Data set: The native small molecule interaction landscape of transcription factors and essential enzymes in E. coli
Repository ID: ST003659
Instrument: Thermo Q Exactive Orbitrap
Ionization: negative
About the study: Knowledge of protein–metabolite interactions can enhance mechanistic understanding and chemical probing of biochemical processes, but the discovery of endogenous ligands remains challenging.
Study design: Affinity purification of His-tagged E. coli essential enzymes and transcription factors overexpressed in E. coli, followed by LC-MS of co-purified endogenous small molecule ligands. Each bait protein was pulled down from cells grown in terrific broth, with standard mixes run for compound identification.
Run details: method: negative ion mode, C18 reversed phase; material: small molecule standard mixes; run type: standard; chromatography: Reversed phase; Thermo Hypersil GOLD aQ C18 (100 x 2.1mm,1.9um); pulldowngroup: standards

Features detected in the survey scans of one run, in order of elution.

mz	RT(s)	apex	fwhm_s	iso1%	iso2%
213.113	177	3.9e4	28	-	-
252.909	177	1.2e4	76	-	-
387.166	177	1.1e4	38	-	-
253.108	177	1.1e4	29	-	-
151.003	177	1.0e4	14	-	-
273.134	178	1.0e5	14	15	-
255.055	178	2.2e4	10	-	-
153.091	178	2.1e4	12	-	-
227.092	178	1.9e4	143	-	-
388.864	178	1.7e4	78	-	-
190.998	178	1.1e4	50	-	-
294.910	178	1.1e4	46	-	-
446.835	178	1.1e4	17	-	-
269.103	178	1.0e4	44	-	-
497.334	179	4.5e4	5	-	-
487.306	179	3.8e4	5	-	-
406.877	179	3.3e4	68	-	-
374.114	179	3.1e4	4	-	-
204.066	179	2.4e4	11	-	-
176.951	179	2.0e4	39	-	-
246.077	179	1.8e4	12	-	-
542.806	179	1.5e4	55	-	-
349.187	179	1.3e4	24	-	-
306.910	179	1.3e4	68	-	-
294.946	179	1.1e4	68	-	-
431.018	179	1.0e4	5	-	-
175.016	179	9.4e3	66	-	-
159.008	179	8.7e3	9	-	-
296.882	180	3.1e4	77	-	-
568.806	180	2.7e4	55	-	-
415.140	180	2.2e4	11	-	-
256.061	180	2.2e4	11	-	-
369.134	180	2.0e4	11	-	-
526.829	180	1.6e4	23	-	-
241.192	180	1.6e4	9	-	-
204.966	180	1.3e4	43	-	-
420.892	180	1.3e4	10	-	-
202.050	180	1.2e4	9	-	-
228.871	180	7.9e3	7	-	-
280.974	181	9.2e4	27	17	19
408.873	181	8.6e4	79	-	-
516.826	181	5.4e4	70	-	-
253.144	181	4.5e4	11	-	-
226.934	181	4.4e4	84	-	-
344.867	181	3.3e4	65	-	-
428.820	181	2.4e4	58	-	-
289.937	181	2.1e4	64	-	-
200.129	181	1.6e4	5	-	-
230.045	181	1.5e4	8	-	-
410.931	181	1.4e4	21	-	-
430.816	181	1.3e4	59	-	-
298.862	181	1.3e4	37	-	-
506.797	181	1.2e4	14	-	-
362.906	181	1.1e4	14	-	-
369.155	181	1.1e4	18	-	-
252.979	181	1.0e4	16	-	-
202.970	181	8.4e3	11	-	-
256.910	182	7.9e4	84	-	-
308.891	182	6.7e4	43	-	-
250.920	182	6.6e4	79	-	-
261.134	182	6.0e4	5	-	-
418.894	182	5.6e4	65	-	-
422.871	182	4.8e4	68	26	-
392.895	182	4.0e4	78	-	-
266.890	182	3.9e4	79	-	-
240.932	182	3.6e4	88	-	-
380.878	182	3.1e4	78	-	-
470.820	182	3.0e4	69	-	-
390.900	182	2.2e4	72	-	-
217.108	182	2.1e4	120	-	-
306.919	182	1.9e4	56	-	-
260.902	182	1.9e4	38	-	-
490.859	182	1.9e4	21	-	-
360.901	182	1.8e4	29	-	-
151.039	182	1.5e4	25	-	-
454.842	182	1.4e4	42	-	-
530.841	182	1.4e4	25	-	-
270.883	182	1.4e4	74	-	-
346.902	182	1.2e4	46	-	-
280.896	182	1.2e4	68	-	-
520.854	182	1.2e4	13	-	-
286.923	182	1.2e4	15	-	-
191.945	182	1.1e4	16	-	-
352.857	182	1.1e4	67	-	-
318.164	182	1.0e4	11	-	-
363.166	182	8.1e3	10	-	-
313.148	183	9.0e4	10	18	-
434.872	183	8.8e4	66	-	-
214.002	183	5.6e4	30	-	-
305.917	183	5.5e4	73	-	-
308.907	183	3.9e4	78	-	-
210.958	183	3.2e4	74	-	-
285.134	183	2.9e4	71	-	-
339.920	183	2.4e4	80	-	-
168.997	183	1.7e4	25	-	-
311.925	183	1.5e4	73	-	-
180.965	183	1.5e4	87	-	-
240.891	183	1.4e4	77	-	-
358.961	183	1.4e4	80	-	-
357.138	183	1.2e4	38	-	-
399.165	183	1.0e4	15	-	-
460.793	183	9.4e3	8	-	-
322.887	183	9.3e3	11	-	-
323.114	183	8.2e3	11	-	-
293.046	184	8.8e4	5	-	-
378.146	184	4.7e4	6	-	-
240.124	184	3.6e4	9	-	-
166.936	184	3.2e4	9	-	-
343.140	184	2.6e4	21	-	-
373.140	184	2.5e4	5	-	-
330.839	184	2.0e4	67	-	-
346.864	184	1.4e4	55	-	-
270.926	184	1.4e4	35	-	-
154.898	184	1.2e4	59	-	-
303.145	184	1.1e4	41	-	-
269.212	184	1.1e4	23	-	-
440.844	185	2.8e4	24	-	-
395.117	185	2.1e4	5	-	-
317.197	185	2.0e4	12	-	-
310.887	185	2.0e4	77	-	-
476.860	185	2.0e4	36	-	-
248.877	185	1.8e4	84	-	-
398.844	185	1.7e4	68	-	-
502.860	185	1.7e4	24	-	-
280.912	185	1.5e4	77	-	-
564.829	185	1.5e4	35	-	-
390.861	185	1.3e4	41	-	-
344.906	185	1.1e4	8	-	-
272.922	185	1.1e4	16	-	-
325.148	186	7.8e4	11	17	-
386.868	186	6.4e4	80	-	-
370.891	186	3.5e4	73	-	-
484.854	186	3.3e4	68	-	-
340.916	186	3.2e4	67	-	-
426.909	186	2.7e4	23	-	-
452.864	186	2.5e4	24	-	-
328.889	186	2.4e4	37	-	-
498.290	186	1.9e4	5	-	-
320.887	186	1.8e4	25	-	-
364.900	186	1.7e4	77	-	-
200.880	186	1.7e4	70	-	-
246.881	186	1.6e4	82	-	-
376.840	186	1.5e4	28	-	-
481.229	186	1.5e4	16	-	-
439.850	186	1.5e4	33	-	-
366.850	186	1.4e4	25	-	-
178.022	186	1.4e4	72	-	-
406.893	186	1.3e4	64	-	-
300.895	186	1.2e4	68	-	-
179.841	186	1.2e4	115	-	-
284.057	186	1.2e4	10	-	-
336.921	186	1.2e4	10	-	-
428.091	186	1.1e4	38	-	-
234.942	186	1.0e4	22	-	-
463.218	186	9.2e3	9	-	-
456.820	186	8.4e3	13	-	-
258.906	187	8.1e4	85	-	-
376.878	187	6.6e4	32	-	-
305.030	187	2.4e4	21	-	-
500.848	187	2.2e4	71	-	-
552.829	187	2.0e4	49	-	-
238.900	187	2.0e4	84	-	-
368.912	187	1.9e4	26	-	-
352.898	187	1.8e4	24	-	-
600.778	187	1.7e4	33	-	-
234.981	187	1.6e4	16	-	-
282.907	187	1.6e4	41	-	-
324.939	187	1.3e4	43	-	-
322.941	187	1.2e4	68	-	-
558.778	187	1.1e4	14	-	-
396.872	187	9.7e3	14	-	-
249.055	189	8.8e4	10	-	-
326.902	189	7.8e4	78	-	-
297.134	189	4.2e4	12	-	-
352.934	189	1.6e4	25	-	-
324.897	189	1.4e4	31	-	-
222.976	189	1.3e4	39	-	-
210.904	189	1.3e4	80	-	-
444.866	189	1.3e4	22	-	-
496.807	189	1.2e4	8	-	-
274.957	189	1.2e4	57	-	-
383.048	189	1.1e4	16	-	-
220.929	189	1.1e4	77	-	-
216.906	189	9.8e3	15	-	-
211.097	190	7.1e4	9	-	-
268.886	190	4.9e4	80	-	-
241.098	190	4.8e4	4	-	-
167.107	190	2.0e4	7	-	-
424.868	190	1.7e4	56	-	-
278.908	190	1.5e4	77	-	-
424.844	190	1.4e4	77	-	-
454.856	190	1.4e4	23	-	-
214.948	190	1.3e4	39	-	-
406.906	190	1.1e4	18	-	-
369.192	190	9.5e3	11	-	-
419.896	190	9.2e3	6	-	-
292.913	191	3.5e4	39	-	-
316.877	191	2.9e4	86	-	-
231.123	191	2.0e4	41	-	-
289.090	191	1.4e4	14	-	-
198.931	191	1.3e4	79	-	-
190.998	191	1.1e4	7	-	-
294.946	191	1.0e4	8	-	-
194.927	191	9.7e3	7	-	-
372.977	192	7.1e4	5	-	-
373.573	192	5.7e4	62	-	-
255.124	192	4.7e4	33	-	-
306.077	192	3.8e4	4	-	-
491.109	192	3.6e4	4	-	-
361.149	192	3.1e4	14	-	-
281.062	192	2.6e4	5	-	-
283.119	192	2.0e4	55	-	-
344.982	192	1.8e4	4	-	-
215.023	192	1.6e4	4	-	-
333.192	192	1.4e4	21	-	-
179.908	192	1.4e4	39	-	-
189.076	192	1.3e4	4	-	-
200.989	192	1.3e4	25	-	-
202.116	192	1.1e4	15	-	-
255.077	193	4.5e4	4	-	-
347.082	193	3.9e4	5	-	-
354.983	193	2.2e4	9	-	-
620.888	193	1.7e4	9	-	-
241.073	194	8.7e4	5	-	-
490.931	194	2.3e4	9	-	-
352.987	194	2.2e4	9	-	-
186.055	194	1.8e4	8	-	-
460.954	194	1.7e4	6	-	-
448.930	194	1.6e4	6	-	-
369.174	194	1.5e4	30	-	-
394.061	195	3.2e4	8	-	-
330.997	195	2.8e4	9	-	-
296.991	195	2.7e4	6	-	-
237.044	195	2.0e4	6	-	-
375.166	195	1.9e4	37	-	-
267.124	195	1.8e4	49	-	-
330.163	195	1.3e4	4	-	-
392.999	196	1.1e5	9	22	16
355.086	196	1.1e5	5	-	-
329.001	196	1.0e5	9	-	-
283.011	196	9.6e4	6	-	-
617.101	196	9.5e4	4	34	-
207.019	196	8.9e4	6	-	-
173.117	196	8.1e4	8	-	-
485.044	196	7.7e4	6	-	-
471.166	196	6.9e4	4	-	-
555.131	196	6.8e4	4	-	-
343.016	196	6.4e4	9	-	-
248.986	196	5.7e4	6	-	-
235.046	196	5.6e4	6	-	-
433.063	196	5.5e4	4	-	-
258.961	196	5.5e4	6	-	-
497.061	196	5.3e4	4	-	-
503.010	196	5.3e4	6	-	-
417.086	196	4.9e4	4	-	-
240.995	196	4.8e4	8	-	-
294.991	196	4.7e4	6	-	-
401.014	196	4.2e4	8	-	-
547.043	196	4.1e4	4	-	-
269.957	196	3.9e4	6	-	-
253.012	196	3.9e4	9	-	-
385.036	196	3.8e4	6	-	-
387.074	196	3.7e4	5	-	-
441.039	196	3.7e4	4	-	-
367.000	196	3.7e4	9	-	-
357.074	196	3.5e4	4	-	-
319.011	196	3.5e4	9	-	-
260.958	196	3.5e4	6	-	-
581.026	196	3.3e4	4	-	-
447.079	196	3.3e4	4	-	-
399.054	196	3.2e4	6	-	-
277.989	196	3.2e4	5	-	-
589.107	196	3.1e4	4	-	-
401.053	196	3.0e4	4	-	-
333.066	196	2.9e4	5	-	-
344.995	196	2.9e4	6	-	-
209.016	196	2.8e4	6	-	-
400.944	196	2.7e4	8	-	-
249.008	196	2.7e4	9	-	-
412.969	196	2.6e4	9	-	-
362.969	196	2.6e4	8	-	-
360.973	196	2.6e4	6	-	-
399.075	196	2.6e4	5	-	-
274.933	196	2.6e4	4	-	-
150.063	196	2.5e4	5	-	-
318.972	196	2.5e4	8	-	-
397.129	196	2.5e4	5	-	-
255.085	196	2.3e4	4	-	-
616.997	196	1.9e4	4	-	-
209.869	196	1.8e4	4	-	-
692.980	196	1.8e4	4	-	-
296.009	196	1.8e4	6	-	-
522.957	196	1.7e4	5	-	-
293.034	196	1.7e4	5	-	-
297.988	196	1.7e4	4	-	-
326.962	196	1.3e4	5	-	-
216.038	196	1.1e4	9	-	-
442.981	197	8.7e4	9	23	-
458.959	197	8.4e4	9	13	-
339.163	197	7.6e4	10	-	-
398.947	197	6.9e4	10	-	-
423.074	197	5.1e4	6	-	-
373.119	197	4.7e4	5	-	-
255.010	197	4.0e4	9	-	-
344.973	197	4.0e4	8	-	-
476.964	197	3.5e4	8	-	-
538.934	197	3.4e4	9	-	-
347.171	197	3.1e4	81	-	-
350.949	197	2.6e4	8	-	-
563.021	197	2.6e4	5	-	-
365.004	197	2.5e4	8	-	-
153.868	197	2.5e4	110	-	-
370.952	197	2.4e4	9	-	-
174.058	197	2.4e4	5	-	-
542.910	197	2.3e4	9	-	-
631.010	197	2.2e4	4	-	-
588.917	197	2.2e4	9	-	-
301.006	197	2.1e4	5	-	-
336.977	197	2.0e4	6	-	-
453.140	197	1.9e4	4	-	-
371.154	197	1.9e4	17	-	-
179.014	197	1.5e4	62	-	-
242.991	197	1.3e4	4	-	-
610.898	197	1.2e4	6	-	-
182.036	198	1.1e5	5	-	-
205.065	198	8.3e4	5	-	-
169.065	198	7.1e4	5	-	-
223.076	198	4.2e4	4	-	-
378.036	198	3.8e4	9	-	-
526.948	198	3.2e4	9	-	-
514.284	198	2.1e4	4	-	-
169.013	198	1.7e4	158	-	-
193.086	199	2.5e4	13	-	-
265.003	199	2.2e4	12	-	-
341.160	199	2.2e4	73	-	-
253.030	199	1.9e4	4	-	-
239.165	199	1.5e4	5	-	-
747.151	199	1.2e4	20	-	-
362.151	201	1.2e5	4	-	-
373.072	201	1.1e5	64	-	-
281.122	201	3.5e4	14	-	-
465.235	201	1.8e4	45	-	-
282.907	201	1.7e4	24	-	-
320.887	201	1.6e4	8	-	-
201.022	201	1.2e4	8	-	-
195.102	201	1.2e4	7	-	-
214.144	202	1.1e5	6	-	-
249.153	202	5.6e4	11	-	-
421.209	202	2.4e4	50	-	-
415.140	202	2.3e4	9	-	-
330.839	202	1.8e4	21	-	-
222.899	202	1.5e4	9	-	-
387.166	202	1.2e4	19	-	-
283.077	203	4.8e4	4	-	-
229.056	203	4.7e4	7	-	-
217.039	203	4.2e4	4	-	-
235.005	203	4.0e4	4	-	-
346.997	203	3.5e4	4	-	-
349.097	203	3.3e4	4	-	-
231.055	203	2.7e4	4	-	-
348.993	203	2.5e4	4	-	-
364.964	203	2.1e4	12	-	-
279.039	203	2.0e4	6	-	-
390.899	203	1.6e4	9	-	-
327.862	203	1.2e4	9	-	-
269.212	203	1.1e4	5	-	-
243.124	204	9.1e4	9	-	-
214.051	204	6.0e4	7	-	-
284.057	204	4.9e4	7	-	-
424.974	204	2.4e4	6	-	-
356.892	204	1.9e4	8	-	-
568.806	204	1.7e4	7	-	-
502.861	204	1.4e4	8	-	-
376.840	204	1.2e4	4	-	-
241.192	204	1.1e4	5	-	-
240.067	205	9.9e4	6	-	-
239.059	205	3.4e4	4	-	-
470.821	205	2.2e4	9	-	-
380.879	205	2.0e4	21	-	-
476.861	205	1.5e4	8	-	-
310.887	205	1.5e4	8	-	-
424.867	205	1.4e4	7	-	-
270.883	205	1.4e4	5	-	-
291.124	206	8.5e4	11	21	-
351.040	206	3.5e4	9	-	-
245.139	206	3.4e4	21	-	-
238.900	206	1.8e4	23	-	-
552.829	206	1.4e4	7	-	-
346.865	206	1.4e4	6	-	-
388.864	206	1.3e4	6	-	-
361.223	207	1.8e4	15	-	-
177.091	207	1.8e4	17	-	-
198.954	207	1.7e4	52	-	-
228.132	207	1.5e4	7	-	-
343.159	207	1.3e4	9	-	-
249.003	208	8.6e4	4	-	-
307.017	208	8.6e4	6	-	-
420.997	208	6.6e4	4	-	-
227.024	208	5.0e4	4	-	-
361.097	208	4.6e4	4	-	-
